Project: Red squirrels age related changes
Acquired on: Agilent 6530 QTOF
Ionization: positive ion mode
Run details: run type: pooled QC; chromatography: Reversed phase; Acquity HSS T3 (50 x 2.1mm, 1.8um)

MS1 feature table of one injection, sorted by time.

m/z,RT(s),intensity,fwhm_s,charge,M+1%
229.179,1233,2.8e3,5,-,-
251.164,1233,8.1e3,4,-,-
126.979,1234,6.0e3,48,-,-
142.965,1234,3.4e3,4,-,-
140.994,1235,3.3e3,38,-,-
373.272,1236,6.8e3,5,1,30
356.264,1236,3.3e3,6,-,-
431.277,1237,1.3e4,4,-,-
355.262,1237,3.5e3,5,-,-
422.324,1237,2.4e3,6,-,-
301.216,1237,9.4e3,5,1,24
365.137,1238,1.2e4,9,1,25
455.333,1238,4.2e3,4,1,30
163.075,1238,2.7e3,10,-,-
992.857,1238,3.0e3,7,-,-
990.237,1238,2.9e3,7,-,-
992.607,1239,3.8e3,5,-,-
992.724,1239,2.9e3,5,-,-
990.356,1240,2.4e3,4,-,-
359.221,1241,8.0e3,4,1,26
319.227,1241,5.2e3,6,1,27
355.230,1241,3.1e3,5,-,-
126.087,1241,2.7e3,6,-,-
339.194,1242,3.5e3,4,-,-
317.211,1242,5.8e3,5,1,26
398.327,1242,3.5e3,5,-,-
333.210,1242,3.1e3,11,1,33
415.282,1242,2.7e3,4,-,-
357.277,1243,2.8e3,6,1,35
300.290,1243,9.9e3,5,1,26
142.971,1244,2.8e3,10,-,-
289.157,1244,2.8e3,4,-,-
567.163,1245,9.1e3,4,1,38
545.182,1245,3.5e3,4,1,39
279.164,1248,1.0e4,4,-,-
397.221,1248,4.6e3,4,1,21
211.110,1252,4.9e3,5,-,-
555.320,1252,2.8e3,4,1,40
446.349,1252,1.4e4,5,1,28
601.297,1252,3.0e3,3,-,-
373.230,1252,2.5e3,6,-,-
313.145,1253,5.9e3,5,-,-
389.231,1253,2.3e3,5,-,-
385.223,1254,3.7e3,5,1,30
937.681,1255,4.6e3,4,-,-
935.378,1256,1.4e4,5,-,-
850.076,1256,8.0e3,3,-,-
937.587,1256,5.3e3,6,-,-
850.349,1256,5.7e3,5,-,-
463.272,1256,2.3e3,8,-,-
579.294,1258,1.3e4,4,1,32
149.023,1258,1.2e4,4,-,-
469.294,1258,7.0e3,4,1,27
447.312,1259,5.5e3,4,1,38
330.337,1260,2.8e3,4,-,-
315.196,1262,8.8e3,5,1,22
337.232,1262,8.2e3,7,1,24
337.178,1262,7.2e3,4,-,-
301.211,1263,4.7e3,3,-,-
515.370,1264,7.0e3,4,1,39
385.222,1265,6.9e3,4,1,23
501.319,1265,5.1e3,5,1,33
345.237,1265,3.5e3,3,-,-
239.165,1266,6.0e3,4,-,-
378.242,1266,5.1e3,4,1,29
302.305,1267,5.0e3,4,1,22
381.262,1267,3.2e3,5,-,-
403.246,1267,1.0e4,3,1,23
381.267,1267,2.6e3,6,-,-
424.342,1268,3.4e3,4,1,32
976.929,1268,2.4e3,3,-,-
975.485,1269,2.5e3,5,-,-
973.939,1269,8.8e3,4,-,-
974.038,1269,6.6e3,4,-,-
974.265,1270,3.7e3,6,-,-
971.758,1270,3.3e3,5,-,-
974.820,1270,2.6e3,3,-,-
874.038,1271,7.3e3,3,-,-
401.235,1271,2.3e3,4,-,-
301.217,1274,4.7e3,8,1,24
975.262,1274,2.3e3,4,-,-
253.215,1274,4.0e3,6,1,19
333.204,1275,4.7e3,3,1,18
455.311,1275,3.6e3,5,-,-
421.258,1275,2.3e3,5,-,-
403.246,1276,2.4e3,4,1,29
476.278,1276,4.7e3,5,1,37
454.295,1276,2.3e3,4,-,-
476.272,1277,4.5e3,5,-,-
540.365,1277,4.3e3,4,1,30
378.256,1277,2.9e3,5,-,-
183.174,1277,9.1e3,4,1,15
243.194,1277,6.5e3,4,1,18
358.276,1277,2.3e3,4,-,-
357.202,1278,9.8e3,4,1,24
309.202,1278,9.3e3,4,1,20
281.247,1278,5.2e3,4,-,-
358.204,1278,2.5e3,5,-,-
269.211,1278,3.5e3,4,-,-
400.340,1278,3.1e3,4,-,-
277.216,1279,2.6e3,4,-,-
402.355,1280,2.9e3,4,-,-
371.325,1280,3.4e3,3,-,-
413.266,1281,1.1e4,4,1,26
533.270,1281,3.9e3,4,1,30
347.226,1281,2.5e3,3,-,-
353.230,1282,3.0e3,3,-,-
373.273,1282,2.5e3,3,1,29
372.344,1282,3.2e3,4,-,-
427.279,1283,5.0e3,5,1,30
427.283,1283,4.6e3,5,1,32
275.162,1283,3.8e3,5,-,-
429.264,1284,3.0e3,4,-,-
429.268,1284,2.8e3,6,-,-
468.309,1285,6.1e3,4,1,28
490.290,1285,3.0e3,4,-,-
172.976,1285,2.6e3,36,-,-
492.306,1285,2.7e3,4,1,52
436.285,1286,2.6e3,4,1,39
337.238,1286,3.8e3,13,1,24
337.234,1287,3.8e3,15,-,-
293.209,1287,1.2e4,4,1,18
253.214,1287,3.3e3,4,-,-
294.209,1287,2.3e3,8,-,-
255.231,1288,7.4e3,5,-,-
370.296,1288,5.0e3,4,-,-
335.220,1288,3.7e3,11,1,27
269.209,1288,1.3e4,4,1,18
297.241,1288,4.6e3,8,-,-
247.226,1288,3.2e3,4,-,-
126.981,1289,3.8e3,19,-,-
405.262,1289,2.9e3,2,-,-
393.302,1289,2.6e3,2,-,-
414.358,1290,3.7e3,4,-,-
289.178,1291,7.0e3,4,1,17
249.185,1291,3.5e3,6,-,-
225.184,1291,2.7e3,3,-,-
408.311,1291,4.3e3,4,-,-
399.250,1291,3.9e3,3,-,-
182.984,1291,3.3e3,37,-,-
97.969,1292,2.6e3,35,-,-
296.229,1292,3.0e3,8,-,-
307.228,1292,2.3e3,7,-,-
427.284,1293,1.3e4,4,1,26
493.360,1293,5.9e3,3,1,30
398.361,1293,3.6e3,5,1,33
561.378,1293,4.3e3,8,1,44
158.998,1293,4.2e3,35,-,-
405.292,1293,4.0e3,2,-,-
323.222,1293,2.9e3,3,-,-
325.237,1294,3.9e3,4,1,30
340.195,1294,3.9e3,5,-,-
299.201,1294,3.7e3,4,-,-
293.209,1294,1.3e4,4,1,19
313.235,1295,8.0e3,3,1,17
777.402,1295,6.8e3,7,1,46
347.221,1295,1.2e4,4,1,22
350.237,1295,3.5e3,5,-,-
375.250,1295,3.4e3,4,1,25
128.987,1295,2.7e3,36,-,-
455.312,1296,5.4e3,3,-,-
321.238,1296,2.9e3,12,-,-
443.265,1296,3.2e3,4,1,30
351.251,1297,6.4e3,4,-,-
405.264,1297,3.1e3,5,1,36
301.216,1298,1.1e4,7,1,23
579.423,1298,6.8e3,4,1,37
539.428,1298,3.3e3,3,1,36
368.352,1298,2.5e3,4,-,-
343.224,1299,6.4e3,5,1,21
253.631,1299,4.6e3,5,-,-
141.959,1299,1.3e4,36,-,-
440.312,1299,4.2e3,3,1,32
357.258,1299,3.9e3,4,1,27
287.236,1299,3.6e3,4,-,-
503.334,1300,4.7e3,5,1,35
462.297,1300,2.5e3,4,-,-
443.250,1300,5.0e3,3,1,30
289.179,1300,3.0e3,3,-,-
341.210,1301,9.5e3,7,1,21
329.245,1301,2.8e3,6,-,-
325.216,1302,8.0e3,4,1,23
255.233,1302,3.2e3,3,-,-
285.224,1302,2.6e3,7,-,-
399.238,1302,4.7e3,3,1,23
282.278,1302,3.1e3,4,-,-
278.641,1303,1.4e4,5,2,32
277.216,1303,1.0e4,4,1,19
313.237,1303,5.5e3,3,1,20
455.285,1303,5.0e3,6,-,-
337.235,1303,3.3e3,9,-,-
309.238,1303,2.8e3,4,-,-
401.287,1303,2.7e3,3,-,-
330.262,1303,2.5e3,3,-,-
293.209,1303,9.8e3,4,1,19
351.188,1303,6.3e3,4,1,26
351.245,1303,3.4e3,7,-,-
379.254,1303,2.6e3,6,-,-
287.627,1303,2.5e3,3,-,-
516.307,1304,4.4e3,7,-,-
387.285,1304,2.6e3,4,-,-
513.324,1304,2.7e3,4,-,-
389.304,1305,8.9e3,4,1,30
373.236,1305,4.4e3,4,-,-
835.604,1305,2.9e3,3,-,-
371.293,1305,9.1e3,4,1,41
476.278,1305,8.4e3,4,1,31
239.165,1305,5.9e3,3,1,13
425.232,1305,3.8e3,3,-,-
261.146,1305,3.5e3,3,-,-
110.009,1306,2.5e3,33,-,-
126.983,1307,3.9e3,18,-,-
199.169,1307,1.1e4,4,1,16
111.117,1307,5.9e3,4,-,-
287.224,1307,3.6e3,5,-,-
142.987,1307,2.7e3,10,-,-
427.284,1308,1.3e4,4,1,35
405.297,1308,4.3e3,2,-,-
304.245,1308,3.3e3,3,-,-
351.250,1308,3.1e3,4,-,-
298.251,1308,3.0e3,4,-,-
577.406,1308,2.7e3,5,1,40
489.330,1308,2.5e3,4,-,-
410.328,1309,3.0e3,4,-,-
579.423,1309,7.9e3,3,-,-
293.212,1309,5.8e3,6,1,20
410.324,1309,3.6e3,5,-,-
369.380,1309,3.3e3,3,1,28
557.439,1309,3.1e3,3,1,36
303.232,1310,9.3e3,3,-,-
402.238,1310,6.1e3,4,-,-
430.388,1310,5.0e3,4,-,-
239.133,1310,1.4e4,3,1,14
581.438,1310,1.3e4,4,1,39
559.456,1310,1.2e4,3,1,38
298.134,1310,7.7e3,4,1,21
341.200,1310,7.7e3,3,-,-
296.132,1310,7.3e3,4,1,16
285.138,1310,6.9e3,4,-,-
564.304,1310,5.2e3,3,-,-
307.227,1310,5.1e3,10,-,-
474.264,1310,4.6e3,4,-,-
307.120,1310,4.1e3,3,-,-
263.232,1310,4.0e3,7,-,-
140.583,1310,3.9e3,4,-,-
296.206,1310,2.9e3,2,-,-
355.184,1310,2.7e3,4,-,-
326.164,1310,2.6e3,3,-,-
328.153,1310,2.4e3,4,-,-
439.311,1311,9.7e3,3,-,-
327.154,1311,8.6e3,4,-,-
347.222,1311,8.5e3,3,1,19
394.209,1311,3.6e3,3,-,-
528.306,1311,2.9e3,4,-,-
271.159,1311,2.8e3,4,-,-
592.251,1311,3.2e3,4,1,44
756.449,1311,2.5e3,4,-,-
385.205,1312,1.4e4,3,1,21
363.224,1312,9.3e3,4,1,26
598.266,1312,6.8e3,4,1,32
608.295,1312,5.2e3,3,-,-
104.107,1312,5.0e3,4,-,-
602.278,1312,4.7e3,4,-,-
400.379,1312,4.0e3,4,-,-
287.626,1312,1.0e4,4,2,33
795.957,1312,8.8e3,3,2,69
546.288,1312,7.9e3,3,2,62
286.626,1312,6.6e3,4,2,33
504.308,1312,6.5e3,4,-,-
556.282,1312,4.9e3,4,1,43
798.962,1312,4.8e3,3,2,87
548.289,1312,4.4e3,3,1,40
288.626,1312,4.3e3,4,-,-
544.783,1312,3.4e3,3,-,-
545.787,1312,3.0e3,3,-,-
603.274,1312,2.4e3,5,-,-
500.308,1312,2.3e3,5,-,-
427.765,1313,4.6e3,4,2,58
299.258,1313,5.2e3,7,-,-
525.301,1313,3.2e3,4,-,-
434.325,1314,2.5e3,3,-,-
498.260,1314,1.1e4,3,1,28
467.742,1314,5.6e3,3,2,54
425.218,1314,4.7e3,3,-,-
940.489,1314,2.5e3,3,-,-
301.216,1315,1.4e4,4,1,25
211.028,1315,5.2e3,3,-,-
237.150,1315,3.3e3,4,-,-
257.615,1315,3.0e3,4,-,-
417.165,1315,1.2e4,3,1,25
209.086,1315,6.2e3,4,-,-
193.016,1315,4.6e3,3,-,-
293.212,1315,4.2e3,5,-,-
423.182,1315,3.3e3,4,-,-
478.158,1315,2.4e3,4,-,-
474.158,1315,2.4e3,2,-,-
371.294,1316,8.4e3,4,1,30
389.303,1316,5.7e3,3,1,25
298.269,1316,4.5e3,2,-,-
751.443,1316,2.5e3,3,1,66
513.345,1316,2.3e3,3,-,-
333.241,1316,6.9e3,4,1,26
266.639,1316,6.5e3,6,-,-
295.225,1316,4.0e3,5,-,-
442.390,1317,8.2e3,4,-,-
305.246,1317,6.2e3,6,1,28
351.252,1317,3.1e3,5,1,35
368.276,1317,2.9e3,6,-,-
431.315,1318,1.3e4,3,1,32
453.300,1318,8.3e3,3,-,-
455.291,1318,3.4e3,5,1,40
167.013,1318,3.3e3,9,-,-
307.233,1318,3.2e3,8,-,-
402.356,1318,2.7e3,2,-,-
140.961,1318,2.6e3,6,-,-
279.231,1318,9.2e3,3,-,-
457.293,1318,6.7e3,4,-,-
329.238,1318,3.8e3,4,-,-
277.213,1318,2.9e3,6,-,-
435.305,1318,2.6e3,7,-,-
142.985,1318,2.5e3,6,-,-
283.230,1319,4.4e3,2,-,-
443.307,1319,3.9e3,3,-,-
600.280,1320,6.4e3,3,1,31
487.321,1320,3.4e3,9,-,-
801.982,1320,1.2e4,3,2,80
287.633,1320,8.7e3,4,2,39
558.293,1320,4.5e3,4,-,-
270.278,1320,3.8e3,3,-,-
610.304,1320,3.8e3,4,1,34
287.132,1320,3.6e3,4,-,-
104.107,1320,3.6e3,6,-,-
281.643,1320,2.3e3,2,-,-
798.975,1321,1.1e4,2,2,91
548.298,1321,9.7e3,4,2,61
289.632,1321,7.0e3,4,-,-
604.290,1321,5.7e3,4,-,-
547.799,1321,2.6e3,3,-,-
240.099,1321,2.4e3,4,-,-
271.656,1321,2.4e3,4,-,-
832.966,1321,2.3e3,3,-,-
813.979,1321,3.9e3,3,2,76
811.475,1321,3.4e3,3,-,-
559.296,1321,3.2e3,4,2,59
779.964,1321,2.3e3,3,2,98
551.311,1322,9.4e3,3,2,67
560.296,1322,4.0e3,3,2,55
998.624,1322,2.8e3,2,-,-
341.208,1322,9.7e3,3,1,23
301.215,1322,4.9e3,3,-,-
530.291,1322,3.9e3,2,2,61
563.313,1322,3.6e3,3,-,-
287.236,1322,3.3e3,4,-,-
260.639,1323,1.3e4,4,2,27
382.272,1323,1.0e4,5,1,31
300.634,1323,5.8e3,3,2,41
258.624,1323,5.7e3,4,-,-
501.285,1323,5.1e3,3,-,-
361.235,1323,3.7e3,5,-,-
299.634,1323,3.3e3,3,-,-
590.322,1323,8.0e3,4,1,40
641.402,1323,5.3e3,3,-,-
343.200,1323,3.9e3,3,-,-
361.241,1323,2.5e3,5,-,-
327.247,1323,2.4e3,2,-,-
524.273,1324,1.1e4,3,-,-
454.330,1324,4.0e3,3,-,-
363.304,1324,3.0e3,3,-,-
380.335,1324,2.5e3,5,-,-
526.297,1324,1.0e4,3,1,36
99.969,1324,6.9e3,15,-,-
270.624,1324,4.5e3,4,-,-
371.246,1324,3.5e3,2,-,-
548.286,1324,3.5e3,2,-,-
257.212,1325,1.4e4,3,1,20
140.994,1325,6.5e3,15,-,-
431.310,1325,3.6e3,3,-,-
508.341,1325,3.5e3,4,-,-
331.232,1325,3.5e3,4,-,-
530.320,1325,2.4e3,2,-,-
145.955,1325,7.9e3,15,-,-
101.965,1325,2.8e3,16,-,-
140.961,1325,2.7e3,7,-,-
253.181,1326,1.2e4,2,-,-
424.364,1326,8.6e3,5,1,28
297.244,1326,7.2e3,3,-,-
311.258,1326,7.0e3,3,1,22
398.363,1326,6.2e3,3,-,-
407.336,1326,5.2e3,5,1,25
307.231,1326,4.4e3,2,-,-
438.355,1326,4.2e3,3,-,-
116.986,1326,4.0e3,6,-,-
142.989,1326,2.8e3,8,-,-
245.160,1326,2.6e3,3,-,-
335.252,1326,2.5e3,5,-,-
299.258,1326,9.8e3,3,-,-
451.363,1326,7.0e3,4,1,33
415.295,1326,2.8e3,4,-,-
239.152,1326,2.4e3,4,-,-
283.174,1326,2.4e3,3,-,-
